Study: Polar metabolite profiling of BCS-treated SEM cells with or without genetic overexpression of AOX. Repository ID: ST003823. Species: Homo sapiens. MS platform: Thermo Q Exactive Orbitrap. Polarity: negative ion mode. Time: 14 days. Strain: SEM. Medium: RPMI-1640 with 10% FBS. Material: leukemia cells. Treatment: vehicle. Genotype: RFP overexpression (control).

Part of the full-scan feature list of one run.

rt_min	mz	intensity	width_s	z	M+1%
7.29	406.992	3.5e5	6	-	-
7.29	423.059	2.6e5	15	1	25
7.29	387.821	1.7e5	10	-	-
7.29	425.003	1.6e5	9	-	-
7.29	431.094	1.5e5	11	-	-
7.29	298.002	1.2e5	12	-	-
7.29	245.039	3.6e5	10	1	16
7.29	410.046	2.0e5	9	-	-
7.29	502.980	1.9e5	3	-	-
7.29	212.002	1.9e5	47	-	-
7.29	296.476	1.4e5	7	-	-
7.29	131.035	1.4e5	13	-	-
7.29	215.837	1.0e5	7	-	-
7.29	389.819	8.1e4	10	-	-
7.32	405.028	3.8e5	6	-	-
7.32	182.995	2.4e5	21	-	-
7.32	379.978	1.9e5	24	-	-
7.32	199.991	1.6e5	57	-	-
7.32	228.996	1.2e5	7	-	-
7.32	158.127	1.2e5	47	-	-
7.32	319.987	1.0e5	9	-	-
7.32	525.045	9.4e4	12	-	-
7.32	343.029	8.9e4	9	-	-
7.32	281.028	6.7e4	4	-	-
7.34	260.993	1.7e6	3	1	22
7.34	273.976	1.5e6	2	-	-
7.34	275.979	1.4e6	3	-	-
7.34	242.028	1.4e6	7	1	14
7.34	409.043	1.3e6	10	-	-
7.34	110.991	1.3e6	4	-	-
7.34	276.987	1.3e6	2	-	-
7.34	228.012	1.3e6	2	-	-
7.34	380.986	1.1e6	20	1	16
7.34	303.974	1.1e6	2	-	-
7.34	321.985	8.7e5	2	-	-
7.34	261.980	5.8e5	2	-	-
7.34	408.059	5.7e5	6	-	-
7.34	426.937	5.4e5	6	-	-
7.34	416.946	4.4e5	3	-	-
7.34	168.984	3.2e5	4	-	-
